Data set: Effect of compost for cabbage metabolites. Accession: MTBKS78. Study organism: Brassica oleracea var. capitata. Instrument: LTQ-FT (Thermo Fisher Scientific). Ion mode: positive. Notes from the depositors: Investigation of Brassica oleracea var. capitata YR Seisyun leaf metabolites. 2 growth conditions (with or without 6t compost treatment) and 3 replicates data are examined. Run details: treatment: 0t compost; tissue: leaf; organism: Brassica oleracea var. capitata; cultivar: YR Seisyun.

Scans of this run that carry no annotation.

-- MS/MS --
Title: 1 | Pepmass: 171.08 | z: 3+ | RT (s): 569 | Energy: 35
72.10  15
89.20  100
139.15  23
143.17  4
153.07  36
154.17  6

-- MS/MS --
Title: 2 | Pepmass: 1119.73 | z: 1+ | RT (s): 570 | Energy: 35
989.62  100
1000.86  45

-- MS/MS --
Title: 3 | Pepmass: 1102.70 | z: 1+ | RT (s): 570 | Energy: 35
339.29  8
485.32  20
486.29  22
487.34  9
504.17  5
607.32  8
608.34  8
632.45  4
647.28  27
648.32  21
665.30  100
666.32  87
892.46  8
893.38  5
971.52  11
988.68  4
989.70  6
1043.46  7
1044.46  22
1083.64  13
1084.63  36

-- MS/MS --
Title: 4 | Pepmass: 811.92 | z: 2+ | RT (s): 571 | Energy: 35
666.30  9
680.24  38
681.05  18
723.09  12
728.13  5
736.98  100
737.96  10
788.56  17
793.67  5
802.15  7
1066.56  5
1164.57  6
1165.58  15
1166.55  5
1222.56  5

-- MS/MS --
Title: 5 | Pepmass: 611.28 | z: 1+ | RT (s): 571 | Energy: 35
195.17  12
196.14  7
236.19  5
365.25  6
366.26  14
368.25  6
369.22  10
397.30  42
398.29  100
399.28  16
436.20  9
437.15  13
448.37  50
449.27  87
450.28  16
578.21  33
579.26  8
593.27  4

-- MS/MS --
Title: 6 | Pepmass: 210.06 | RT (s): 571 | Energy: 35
175.05  5
192.91  100

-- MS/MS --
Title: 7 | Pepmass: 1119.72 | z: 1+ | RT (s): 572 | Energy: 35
893.56  89
1036.58  100
1075.66  23

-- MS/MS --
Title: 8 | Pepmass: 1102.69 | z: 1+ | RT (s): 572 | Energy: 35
339.20  6
372.33  7
391.24  4
485.34  21
486.28  21
487.25  6
504.24  5
514.20  5
607.27  9
608.49  13
647.21  38
648.22  34
665.28  96
666.28  100
859.55  4
875.05  4
891.48  12
892.46  12
893.48  8
971.54  9
1043.34  4
1044.33  28
1083.92  30
1084.71  39

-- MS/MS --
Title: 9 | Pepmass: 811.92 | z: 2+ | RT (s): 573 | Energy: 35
665.79  4
666.57  15
680.20  47
680.99  32
723.14  18
728.57  5
736.81  100
737.53  64
788.27  14
788.93  17
793.70  12
794.54  5
802.21  10
1065.57  4
1066.53  9
1164.76  12
1165.61  20
1166.66  11
1221.58  5
1222.68  8
1223.69  4

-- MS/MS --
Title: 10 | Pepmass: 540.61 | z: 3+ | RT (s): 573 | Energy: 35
317.34  7
379.42  7
430.01  7
472.13  9
475.38  5
509.42  13
512.36  10
522.41  26
588.37  9
679.95  27
736.42  100
966.70  6

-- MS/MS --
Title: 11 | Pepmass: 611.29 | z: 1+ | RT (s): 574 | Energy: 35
195.11  14
196.06  7
236.13  6
237.11  6
365.27  6
366.28  13
368.28  5
369.25  9
397.24  42
398.28  98
399.35  19
436.17  6
437.27  13
448.25  45
449.25  100
450.34  20
578.20  33
579.35  11
593.30  5

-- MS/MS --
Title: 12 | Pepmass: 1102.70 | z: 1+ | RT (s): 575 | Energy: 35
339.20  8
485.23  19
486.30  24
504.31  7
607.30  9
608.38  8
647.28  22
648.31  25
665.34  81
666.40  100
892.40  11
893.25  8
971.46  7
989.48  7
1043.34  7
1044.42  23
1083.57  5
1084.71  38

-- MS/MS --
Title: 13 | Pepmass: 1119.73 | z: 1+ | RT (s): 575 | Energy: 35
633.56  32
668.33  23
806.99  100

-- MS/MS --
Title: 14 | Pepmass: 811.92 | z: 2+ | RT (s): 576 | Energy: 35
666.39  18
679.99  22
680.63  46
681.50  4
722.82  12
723.43  6
728.46  6
736.77  100
737.51  49
788.56  27
793.22  4
794.07  13
802.24  10
995.45  4
1065.54  4
1066.52  9
1164.52  10
1165.59  21
1166.65  9
1222.70  7

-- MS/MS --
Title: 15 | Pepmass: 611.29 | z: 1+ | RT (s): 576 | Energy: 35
195.15  15
196.22  7
236.19  5
237.17  4
365.35  7
366.27  12
368.25  6
369.28  11
397.28  44
398.27  100
399.27  24
436.22  7
437.20  15
448.21  40
449.19  100
450.23  29
578.32  31
579.29  12

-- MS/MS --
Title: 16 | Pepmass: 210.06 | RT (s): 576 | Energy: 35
174.96  5
192.91  100

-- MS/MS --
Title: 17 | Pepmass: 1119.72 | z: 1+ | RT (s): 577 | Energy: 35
692.37  50
765.31  25
884.09  100

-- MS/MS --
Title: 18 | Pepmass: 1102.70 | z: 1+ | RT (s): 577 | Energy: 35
339.16  6
485.35  22
486.32  13
504.25  6
607.33  9
608.39  6
647.33  34
648.44  19
665.26  100
666.27  48
891.39  9
892.39  11
893.50  5
970.48  4
971.53  7
1043.40  14
1044.53  12
1083.60  15
1084.58  25

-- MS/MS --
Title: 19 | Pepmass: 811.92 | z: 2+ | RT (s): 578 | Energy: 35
666.55  13
680.24  56
681.01  22
722.97  17
728.07  6
736.81  100
737.52  50
788.54  25
793.42  8
794.14  7
802.19  11
995.49  4
1065.56  5
1066.44  9
1164.55  9
1165.56  22
1166.60  8
1222.57  7

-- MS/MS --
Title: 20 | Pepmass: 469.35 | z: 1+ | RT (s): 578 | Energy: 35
272.97  7
295.17  8
298.10  24
299.08  52
310.18  20
323.21  8
334.95  18
337.01  15
356.97  14
363.31  15
365.01  10
370.57  82
389.04  28
405.74  35
422.64  42
425.20  23
428.11  46
450.79  100
452.43  11

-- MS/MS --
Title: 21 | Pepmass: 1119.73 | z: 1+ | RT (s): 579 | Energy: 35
521.63  16
829.35  100
1101.72  96

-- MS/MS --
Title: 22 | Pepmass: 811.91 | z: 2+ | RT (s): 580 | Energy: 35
666.75  18
680.30  45
681.03  25
722.90  14
723.74  5
728.11  7
736.80  100
737.52  56
788.58  26
793.66  9
794.51  7
802.55  5
1066.52  8
1164.55  10
1165.56  18
1166.59  8
1222.62  7

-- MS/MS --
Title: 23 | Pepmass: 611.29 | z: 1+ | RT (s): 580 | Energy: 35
195.06  13
196.16  7
236.17  6
237.30  5
365.25  7
366.24  11
368.28  7
369.22  12
397.21  47
398.22  99
399.32  19
436.32  7
437.21  13
448.24  40
449.26  100
450.23  21
578.22  33
579.24  8
592.27  4
593.31  5

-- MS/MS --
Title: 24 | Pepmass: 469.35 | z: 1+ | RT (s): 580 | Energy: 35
225.04  32
231.89  43
269.34  60
295.33  14
311.11  19
321.41  98
334.78  58
339.92  64
357.41  26
378.99  100
388.91  56
390.92  35
395.14  36
397.41  55
402.19  34
409.19  55
425.00  84
433.17  84
438.44  59
450.93  63
453.02  31

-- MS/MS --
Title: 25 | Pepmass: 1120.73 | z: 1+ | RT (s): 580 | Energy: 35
580.04  7
653.85  16
678.18  18
745.94  4
765.82  33
778.17  7
877.81  57
890.17  29
989.99  100
1036.55  7
1071.76  8

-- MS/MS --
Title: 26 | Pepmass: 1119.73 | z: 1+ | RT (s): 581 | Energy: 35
906.81  100
946.30  58

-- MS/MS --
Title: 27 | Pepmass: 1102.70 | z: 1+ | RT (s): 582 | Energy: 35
339.21  6
485.28  20
486.27  15
514.36  4
598.29  5
607.24  10
608.23  6
647.27  29
648.35  19
665.27  100
666.36  49
891.49  9
892.36  13
971.37  6
1043.48  12
1044.40  11
1083.62  16
1084.61  26

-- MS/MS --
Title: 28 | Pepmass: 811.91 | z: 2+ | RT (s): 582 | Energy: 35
666.23  7
667.04  5
680.24  37
681.02  22
722.84  6
723.51  7
737.04  100
737.89  11
788.70  18
793.70  8
794.48  7
802.17  4
1066.54  5
1164.66  5
1165.59  13
1166.58  9
1222.60  4
1223.65  4

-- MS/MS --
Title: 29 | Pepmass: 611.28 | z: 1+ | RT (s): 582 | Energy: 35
195.12  15
196.22  7
236.18  5
237.22  5
365.20  5
366.20  12
368.15  6
369.17  11
397.25  39
398.25  100
399.31  17
436.22  6
437.20  14
448.23  41
449.23  90
450.31  19
578.25  29
579.29  9
593.24  5

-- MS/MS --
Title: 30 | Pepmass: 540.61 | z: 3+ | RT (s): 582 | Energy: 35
311.37  8
327.32  24
406.49  8
410.67  8
441.07  15
448.16  4
455.79  22
464.04  5
465.39  34
472.40  38
475.30  6
477.94  20
491.28  14
512.33  35
523.25  20
524.78  15
525.39  23
555.30  11
582.68  26
736.56  100
808.20  12
1221.31  5

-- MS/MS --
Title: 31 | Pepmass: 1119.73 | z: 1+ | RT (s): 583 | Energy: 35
1096.55  100

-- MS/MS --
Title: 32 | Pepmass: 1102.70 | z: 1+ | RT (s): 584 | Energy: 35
339.28  5
485.32  24
486.28  16
504.34  5
598.40  5
607.35  11
608.42  6
647.30  31
648.39  17
665.27  100
666.26  54
745.26  4
834.59  5
891.37  7
892.34  12
893.47  5
970.64  5
971.52  4
1043.44  15
1044.41  19
1083.59  21
1084.58  27

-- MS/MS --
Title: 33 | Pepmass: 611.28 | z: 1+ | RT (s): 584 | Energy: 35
195.14  12
196.08  6
236.16  5
365.23  6
366.25  12
368.22  6
369.27  11
397.24  46
398.28  98
399.29  15
436.22  7
437.20  13
448.26  46
449.25  100
450.27  17
578.30  28
579.38  8

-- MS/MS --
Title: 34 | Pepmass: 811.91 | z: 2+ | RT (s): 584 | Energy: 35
666.35  10
667.12  5
680.29  50
681.04  21
722.78  14
723.58  7
728.41  5
736.79  100
737.53  45
788.39  14
789.04  13
794.13  9
802.29  8
995.48  5
1065.56  5
1066.52  8
1164.53  10
1165.59  17
1166.60  8
1222.68  8

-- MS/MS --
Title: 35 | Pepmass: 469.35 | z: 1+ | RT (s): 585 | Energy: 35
186.24  31
195.15  33
235.41  10
249.66  21
280.20  38
300.07  13
307.01  10
308.37  5
330.24  19
361.00  11
371.35  100
375.38  9
383.87  12
397.17  28
409.08  53
425.07  29
451.19  43

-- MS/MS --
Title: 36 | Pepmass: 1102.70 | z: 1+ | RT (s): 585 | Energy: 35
339.23  8
485.26  20
486.29  19
504.36  4
607.36  8
608.38  6
647.30  27
648.28  22
665.26  100
666.30  76
891.76  4
892.59  8
893.44  8
970.45  5
971.53  7
989.47  6
1043.33  7
1044.52  26
1083.77  17
1084.69  42

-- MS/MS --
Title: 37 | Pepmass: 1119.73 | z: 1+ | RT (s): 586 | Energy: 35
649.47  100

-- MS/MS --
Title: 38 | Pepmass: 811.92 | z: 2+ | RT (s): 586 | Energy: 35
666.29  13
667.13  5
679.87  11
680.52  50
681.47  5
722.87  13
723.68  5
736.79  100
737.53  38
788.53  24
793.37  5
794.11  8
802.13  7
995.48  4
1066.50  9
1164.55  8
1165.54  19
1166.63  7
1222.56  8

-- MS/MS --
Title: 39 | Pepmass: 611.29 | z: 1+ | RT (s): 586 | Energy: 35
195.13  14
196.24  6
236.22  6
365.24  5
366.22  13
367.27  4
368.18  5
369.22  9
397.25  40
398.28  88
399.32  28
436.28  7
437.22  11
448.18  38
449.20  100
450.28  37
578.28  23
579.25  14
593.24  4

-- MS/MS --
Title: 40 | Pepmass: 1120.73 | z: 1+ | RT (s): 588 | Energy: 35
555.03  7
574.62  8
626.36  6
658.03  6
667.05  5
678.03  15
745.84  5
778.36  26
789.67  10
858.13  8
870.09  9
878.41  23
879.87  10
890.09  30
989.95  100
990.71  7
992.40  7
1010.48  7
1078.00  12
1093.56  41

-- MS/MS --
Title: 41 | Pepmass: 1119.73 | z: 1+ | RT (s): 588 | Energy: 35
948.59  71
980.12  100

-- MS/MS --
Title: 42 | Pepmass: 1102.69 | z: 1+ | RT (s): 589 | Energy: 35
339.15  8
485.32  24
486.36  13
504.30  4
607.33  11
647.31  25
648.27  10
665.25  100
666.33  38
891.35  6
892.42  8
971.49  5
1043.37  14
1044.43  10
1083.59  21
1084.58  22

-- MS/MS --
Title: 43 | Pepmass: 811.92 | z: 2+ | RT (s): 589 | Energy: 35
666.26  11
667.08  7
680.23  52
681.08  20
722.87  13
723.58  6
728.56  5
736.77  100
737.48  51
788.56  30
793.64  12
802.24  9
995.41  4
1065.64  5
1066.56  8
1164.57  9
1165.56  21
1166.56  8
1222.57  8
1223.47  5

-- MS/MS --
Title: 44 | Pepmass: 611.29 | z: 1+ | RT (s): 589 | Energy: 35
195.14  14
196.08  7
236.09  8
365.22  5
366.22  13
367.24  5
368.15  6
369.16  11
397.29  45
398.29  100
399.38  27
436.19  6
437.20  11
438.18  4
448.21  45
449.21  100
450.22  27
578.29  33
579.28  12
592.17  4

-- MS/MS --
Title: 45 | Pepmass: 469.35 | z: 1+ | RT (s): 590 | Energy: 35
226.97  4
245.04  15
258.29  5
338.58  9
347.27  17
364.98  9
372.28  7
376.74  21
380.86  5
388.68  45
424.70  22
428.50  12
432.50  26
451.14  100

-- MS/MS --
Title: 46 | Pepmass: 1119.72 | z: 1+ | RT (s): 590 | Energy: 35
1016.27  100

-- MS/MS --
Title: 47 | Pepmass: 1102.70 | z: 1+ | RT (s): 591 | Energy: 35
339.25  7
372.26  5
391.32  5
485.30  24
486.23  20
504.29  7
514.43  5
598.50  4
607.30  9
608.30  4
647.31  25
648.32  15
665.21  100
666.33  55
891.44  7
892.45  13
971.40  8
988.33  5
1043.41  14
1044.50  12
1083.50  15
1084.58  28

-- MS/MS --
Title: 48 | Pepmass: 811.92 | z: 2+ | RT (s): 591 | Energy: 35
666.24  12
667.05  8
680.19  29
680.85  41
681.50  8
722.79  7
723.44  10
728.29  6
736.73  80
737.48  100
788.29  11
789.08  15
793.77  5
794.40  8
802.59  9
1066.54  7
1067.53  6
1164.54  11
1165.54  15
1166.58  11
1222.54  9
1223.58  6

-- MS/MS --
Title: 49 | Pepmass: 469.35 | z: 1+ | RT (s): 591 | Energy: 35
210.33  36
253.35  91
301.08  30
310.78  26
340.04  13
357.11  31
357.73  100
363.99  40
369.10  29
370.84  8
372.24  10
388.50  22
389.13  54
397.08  61
405.14  26
410.01  41
423.08  62
437.21  57
441.80  26
445.83  47
451.56  86

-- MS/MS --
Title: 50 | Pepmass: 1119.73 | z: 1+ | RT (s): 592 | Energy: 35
771.99  42
1020.89  100
1101.05  77

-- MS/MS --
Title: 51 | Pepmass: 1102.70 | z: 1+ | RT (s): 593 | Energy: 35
339.18  8
485.37  18
486.41  15
607.30  8
647.29  30
648.41  11
665.28  100
666.31  44
891.49  7
892.50  11
970.68  4
1043.45  18
1044.47  16
1083.54  20
1084.58  28
